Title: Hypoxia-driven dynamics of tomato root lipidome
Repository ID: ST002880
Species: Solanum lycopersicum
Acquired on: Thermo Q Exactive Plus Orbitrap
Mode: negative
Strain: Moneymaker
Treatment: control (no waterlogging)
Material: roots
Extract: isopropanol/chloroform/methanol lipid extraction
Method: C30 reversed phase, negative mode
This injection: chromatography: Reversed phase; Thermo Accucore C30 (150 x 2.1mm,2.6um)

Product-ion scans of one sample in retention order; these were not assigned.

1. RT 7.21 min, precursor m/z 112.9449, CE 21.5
strong (>30%): 68.9942

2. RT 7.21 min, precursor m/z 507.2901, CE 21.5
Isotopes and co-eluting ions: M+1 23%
strong (>30%): 507.2896 255.2330 195.0228 179.0276
medium (5-30%): 269.0602 187.0867 70.9158 70.9117
weak (<5%): 356.2595 78.9841 61.9782

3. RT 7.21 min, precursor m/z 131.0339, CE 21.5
strong (>30%): 113.9249 99.9243
medium (5-30%): 131.0339 98.9378 87.0438
weak (<5%): 115.8412 113.0227 85.9292 85.0645 59.0121 52.9959

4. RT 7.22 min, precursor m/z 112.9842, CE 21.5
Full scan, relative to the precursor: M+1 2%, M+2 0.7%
strong (>30%): 68.9942
medium (5-30%): 112.9842

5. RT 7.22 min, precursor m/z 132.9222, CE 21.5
strong (>30%): 115.9193
medium (5-30%): 132.9221 100.9322
weak (<5%): 116.9195

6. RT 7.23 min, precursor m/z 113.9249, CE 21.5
strong (>30%): 113.9249
medium (5-30%): 97.9298 69.9976 68.9942

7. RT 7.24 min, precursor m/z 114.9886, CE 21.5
strong (>30%): 99.9244
medium (5-30%): 97.9300 68.9942

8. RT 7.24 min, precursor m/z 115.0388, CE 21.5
strong (>30%): 99.9243
medium (5-30%): 97.9300 68.9942
weak (<5%): 71.0582 71.0541

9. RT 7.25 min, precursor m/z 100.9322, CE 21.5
strong (>30%): 100.9322
weak (<5%): 83.9293

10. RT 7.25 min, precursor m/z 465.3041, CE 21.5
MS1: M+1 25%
strong (>30%): 465.3043
weak (<5%): 461.5099 427.1464 299.1164 280.1770 163.0325

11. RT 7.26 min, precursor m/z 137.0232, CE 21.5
strong (>30%): 137.0235 93.0331

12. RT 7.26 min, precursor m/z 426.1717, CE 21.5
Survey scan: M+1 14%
strong (>30%): 381.1750 144.9224 115.9194 99.9244
medium (5-30%): 385.3243 213.8151 100.9321 87.9462 68.0875

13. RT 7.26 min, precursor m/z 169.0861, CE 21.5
strong (>30%): 169.0860 125.0959
medium (5-30%): 125.0594 97.0646 83.0488

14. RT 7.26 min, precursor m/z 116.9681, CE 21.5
strong (>30%): 99.9244
medium (5-30%): 116.9712 100.9245

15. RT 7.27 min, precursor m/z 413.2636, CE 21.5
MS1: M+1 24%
strong (>30%): 413.2628 194.0146 163.0324
medium (5-30%): 385.2693 162.0252 147.0545 130.0522
weak (<5%): 149.9338 123.1657 112.1495 51.9552

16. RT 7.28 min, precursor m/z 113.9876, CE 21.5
strong (>30%): 97.9299 69.9976 68.9942
medium (5-30%): 113.9875

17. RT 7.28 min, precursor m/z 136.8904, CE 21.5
strong (>30%): 136.8906
medium (5-30%): 93.0331
weak (<5%): 62.0555 52.9993

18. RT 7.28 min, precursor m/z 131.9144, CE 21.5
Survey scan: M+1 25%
strong (>30%): 115.9193
medium (5-30%): 100.9321 99.9243

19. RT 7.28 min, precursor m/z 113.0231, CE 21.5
strong (>30%): 68.9942

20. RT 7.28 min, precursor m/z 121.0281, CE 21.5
strong (>30%): 121.0282
weak (<5%): 118.0614 94.0283 79.0227 77.0000

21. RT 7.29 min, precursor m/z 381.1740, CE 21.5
strong (>30%): 381.1740
medium (5-30%): 116.9271
weak (<5%): 324.6708 185.8117 72.0261 56.0787

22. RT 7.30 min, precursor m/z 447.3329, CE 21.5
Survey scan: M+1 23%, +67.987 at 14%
strong (>30%): 69.6169 69.6127
medium (5-30%): 336.4632 253.6505 224.3135 55.4195

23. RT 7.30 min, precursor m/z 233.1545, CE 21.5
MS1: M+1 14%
strong (>30%): 233.1542
weak (<5%): 188.9404 92.8814 83.0487

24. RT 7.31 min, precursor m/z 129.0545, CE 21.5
strong (>30%): 99.9245 85.0278 84.9834
medium (5-30%): 129.0543 85.0650 84.9370

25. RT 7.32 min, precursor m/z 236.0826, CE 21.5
strong (>30%): 236.0829 178.0398 176.0242 174.0085 103.9189
medium (5-30%): 217.0503 190.9275 145.9293 92.9992 91.9299 87.9236 79.9367

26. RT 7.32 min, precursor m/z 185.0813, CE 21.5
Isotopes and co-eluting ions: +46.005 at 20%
strong (>30%): 185.0811 156.8938 141.0908 140.8985 70.0405
medium (5-30%): 156.1108 139.8880 125.0960 99.9244

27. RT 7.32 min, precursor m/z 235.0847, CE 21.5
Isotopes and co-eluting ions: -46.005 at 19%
strong (>30%): 199.8501 178.0403 146.9588 145.0155 134.1006 103.9184 102.9318 90.9317 71.0605 71.0570 71.0521
medium (5-30%): 231.7622

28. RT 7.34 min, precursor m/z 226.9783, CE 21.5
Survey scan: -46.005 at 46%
strong (>30%): 112.9842
medium (5-30%): 158.9742 68.9943
weak (<5%): 99.9242 94.8905

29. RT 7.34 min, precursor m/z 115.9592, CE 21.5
strong (>30%): 99.9243
medium (5-30%): 115.9587

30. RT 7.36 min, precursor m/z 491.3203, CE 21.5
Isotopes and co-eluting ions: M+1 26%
strong (>30%): 491.3201
weak (<5%): 298.8649 297.8689 193.9260 149.9358 142.0020

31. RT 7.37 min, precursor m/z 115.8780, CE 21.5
strong (>30%): 99.9244
medium (5-30%): 115.8766 70.9122

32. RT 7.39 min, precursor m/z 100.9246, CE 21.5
strong (>30%): 100.9321
medium (5-30%): 100.9246 99.9244
weak (<5%): 100.9641 100.8973

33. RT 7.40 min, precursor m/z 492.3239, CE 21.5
strong (>30%): 492.3234
weak (<5%): 252.2758 209.2140 193.9262

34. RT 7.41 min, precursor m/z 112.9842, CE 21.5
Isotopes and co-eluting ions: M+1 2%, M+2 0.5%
strong (>30%): 68.9942
medium (5-30%): 112.9842

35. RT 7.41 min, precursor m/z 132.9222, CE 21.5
strong (>30%): 115.9194
medium (5-30%): 132.9222 100.9322
weak (<5%): 116.9196

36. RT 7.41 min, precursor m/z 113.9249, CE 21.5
strong (>30%): 113.9249
medium (5-30%): 97.9299 69.9976 68.9942
weak (<5%): 59.0486

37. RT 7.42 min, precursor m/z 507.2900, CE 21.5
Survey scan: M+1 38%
strong (>30%): 507.2897 255.2327 179.0276
medium (5-30%): 269.0607 195.0225 187.0868
weak (<5%): 492.2114 457.1768 255.2058 251.0498 237.8571 221.0376 207.9114 157.0764 131.0600 78.9844 62.0263

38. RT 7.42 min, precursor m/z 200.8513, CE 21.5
strong (>30%): 99.9243

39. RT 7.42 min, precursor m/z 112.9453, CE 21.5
strong (>30%): 68.9942

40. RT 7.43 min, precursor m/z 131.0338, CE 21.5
strong (>30%): 113.9249 99.9242
medium (5-30%): 131.0337 98.9378 87.0438 85.0646 71.0604 71.0573 71.0525
weak (<5%): 59.0123 50.0276

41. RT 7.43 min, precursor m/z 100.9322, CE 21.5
strong (>30%): 100.9321
medium (5-30%): 100.9245 99.9243
weak (<5%): 100.8998

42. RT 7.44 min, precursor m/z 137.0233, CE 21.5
strong (>30%): 137.0233 93.0331
medium (5-30%): 96.0988 58.0812

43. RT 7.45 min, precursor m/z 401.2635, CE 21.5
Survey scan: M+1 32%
strong (>30%): 401.2632 163.0326
medium (5-30%): 373.2686 283.7824
weak (<5%): 393.3875 345.7144 339.2793 298.0338 276.2242 162.0254 147.0555 109.8764

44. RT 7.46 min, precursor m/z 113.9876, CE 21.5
strong (>30%): 97.9299 69.9976 68.9942
medium (5-30%): 113.9875 69.0432 69.0389
weak (<5%): 57.9425

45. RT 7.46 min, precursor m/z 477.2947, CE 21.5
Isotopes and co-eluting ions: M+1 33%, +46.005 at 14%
strong (>30%): 163.0325
weak (<5%): 477.2952

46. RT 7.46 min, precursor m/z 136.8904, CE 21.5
strong (>30%): 136.8905
medium (5-30%): 93.0330
weak (<5%): 106.8952 57.0014 53.0239

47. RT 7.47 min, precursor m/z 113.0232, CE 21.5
strong (>30%): 68.9942

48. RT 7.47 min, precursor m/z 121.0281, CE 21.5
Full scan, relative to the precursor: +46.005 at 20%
strong (>30%): 121.0282
medium (5-30%): 71.0779
weak (<5%): 100.9246 94.0282 94.0139

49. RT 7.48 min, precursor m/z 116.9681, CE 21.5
strong (>30%): 99.9243
medium (5-30%): 100.9244

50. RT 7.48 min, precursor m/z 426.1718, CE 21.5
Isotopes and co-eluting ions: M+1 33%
strong (>30%): 381.1735 144.9219 115.9193 99.9245 71.0539
medium (5-30%): 106.8756 100.9321 99.9301 84.9451 83.0708 71.0614 71.0583

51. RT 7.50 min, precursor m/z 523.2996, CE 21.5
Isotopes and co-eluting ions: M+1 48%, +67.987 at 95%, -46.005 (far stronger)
strong (>30%): 163.0326
medium (5-30%): 477.2967 468.3171 371.7099 63.0154
weak (<5%): 262.9110 236.7865 178.1147
